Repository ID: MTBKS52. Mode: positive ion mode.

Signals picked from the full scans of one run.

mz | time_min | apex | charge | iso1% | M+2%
649.648 | 16.28 | 4.1e1 | - | - | -
637.646 | 16.28 | 3.5e1 | - | - | -
659.624 | 16.28 | 3.0e1 | - | - | -
645.619 | 16.28 | 2.7e1 | - | - | -
639.656 | 16.28 | 2.1e1 | - | - | -
545.472 | 16.28 | 1.8e1 | - | - | -
716.700 | 16.28 | 1.6e1 | - | - | -
685.437 | 16.28 | 1.6e1 | - | - | -
574.537 | 16.29 | 6.6e1 | - | - | -
567.572 | 16.29 | 6.0e1 | - | - | -
621.616 | 16.29 | 5.1e1 | - | - | -
617.581 | 16.29 | 3.8e1 | - | - | -
689.688 | 16.29 | 2.2e1 | - | - | -
607.596 | 16.29 | 5.8e1 | - | - | -
638.662 | 16.29 | 5.0e1 | - | - | -
614.567 | 16.29 | 4.4e1 | - | - | -
635.622 | 16.29 | 4.2e1 | - | - | -
539.527 | 16.29 | 3.9e1 | - | - | -
678.674 | 16.29 | 3.5e1 | - | - | -
718.710 | 16.29 | 1.9e1 | - | - | -
338.338 | 16.30 | 3.8e1 | - | - | -
572.523 | 16.30 | 3.8e1 | - | - | -
549.510 | 16.30 | 3.4e1 | - | - | -
506.471 | 16.30 | 3.3e1 | - | - | -
654.600 | 16.30 | 3.2e1 | - | - | -
484.487 | 16.30 | 2.9e1 | - | - | -
544.486 | 16.30 | 2.4e1 | - | - | -
671.634 | 16.30 | 1.8e1 | - | - | -
534.495 | 16.31 | 4.9e1 | - | - | -
619.602 | 16.31 | 4.9e1 | - | - | -
600.552 | 16.31 | 4.4e1 | - | - | -
569.582 | 16.31 | 3.9e1 | - | - | -
532.483 | 16.32 | 4.1e1 | - | - | -
103.958 | 16.32 | 3.5e1 | - | - | -
514.516 | 16.32 | 3.2e1 | - | - | -
651.657 | 16.32 | 2.6e1 | - | - | -
492.454 | 16.33 | 2.7e1 | - | - | -
145.958 | 16.33 | 2.6e1 | - | - | -
684.662 | 16.33 | 2.5e1 | - | - | -
624.625 | 16.34 | 6.1e1 | - | - | -
510.504 | 16.34 | 5.7e1 | - | - | -
522.504 | 16.34 | 5.1e1 | - | - | -
677.673 | 16.34 | 2.7e1 | - | - | -
679.693 | 16.34 | 2.3e1 | - | - | -
474.317 | 16.34 | 2.0e1 | - | - | -
498.902 | 16.34 | 1.8e1 | - | - | -
650.651 | 16.35 | 5.4e1 | - | - | -
265.962 | 16.35 | 4.6e1 | - | - | -
702.688 | 16.35 | 3.8e1 | - | - | -
525.513 | 16.35 | 3.2e1 | - | - | -
561.520 | 16.35 | 3.0e1 | - | - | -
627.574 | 16.35 | 2.5e1 | - | - | -
450.375 | 16.35 | 2.0e1 | - | - | -
163.995 | 16.35 | 1.4e1 | - | - | -
560.521 | 16.35 | 4.9e1 | - | - | -
490.429 | 16.35 | 1.9e1 | - | - | -
474.803 | 16.35 | 1.2e1 | - | - | -
567.566 | 16.36 | 6.0e1 | - | - | -
512.514 | 16.36 | 4.5e1 | - | - | -
498.492 | 16.36 | 4.2e1 | - | - | -
611.633 | 16.36 | 3.7e1 | - | - | -
542.566 | 16.36 | 3.1e1 | - | - | -
659.638 | 16.36 | 2.7e1 | - | - | -
661.645 | 16.36 | 2.7e1 | - | - | -
639.671 | 16.36 | 2.6e1 | - | - | -
646.617 | 16.37 | 5.9e1 | - | - | -
146.981 | 16.37 | 5.7e1 | - | - | -
688.674 | 16.37 | 3.8e1 | - | - | -
665.661 | 16.37 | 2.5e1 | - | - | -
713.684 | 16.37 | 1.4e1 | - | - | -
565.551 | 16.38 | 5.4e1 | - | - | -
597.615 | 16.38 | 4.1e1 | - | - | -
881.618 | 16.38 | 3.0e1 | - | - | -
686.656 | 16.38 | 3.0e1 | 1 | 71 | -
485.365 | 16.38 | 2.6e1 | - | - | -
471.333 | 16.38 | 2.2e1 | - | - | -
766.730 | 16.38 | 1.1e1 | - | - | -
662.653 | 16.39 | 6.1e1 | - | - | -
644.616 | 16.39 | 6.0e1 | - | - | -
663.453 | 16.39 | 2.3e1 | - | - | -
453.788 | 16.39 | 2.3e1 | - | - | -
691.679 | 16.39 | 2.2e1 | - | - | -
313.242 | 16.39 | 1.9e1 | - | - | -
472.486 | 16.39 | 1.6e1 | - | - | -
560.513 | 16.40 | 5.9e1 | - | - | -
690.694 | 16.40 | 4.1e1 | - | - | -
140.997 | 16.40 | 3.8e1 | - | - | -
692.691 | 16.40 | 3.4e1 | - | - | -
482.480 | 16.40 | 2.7e1 | - | - | -
527.533 | 16.40 | 2.7e1 | - | - | -
509.494 | 16.40 | 2.0e1 | - | - | -
452.300 | 16.40 | 1.8e1 | - | - | -
740.711 | 16.40 | 1.5e1 | - | - | -
170.094 | 16.40 | 1.4e1 | - | - | -
696.626 | 16.40 | 1.4e1 | - | - | -
217.103 | 16.40 | 1.2e1 | - | - | -
592.828 | 16.40 | 1.1e1 | - | - | -
115.084 | 16.40 | 2.3e1 | - | - | -
407.329 | 16.40 | 2.1e1 | - | - | -
574.534 | 16.41 | 5.6e1 | - | - | -
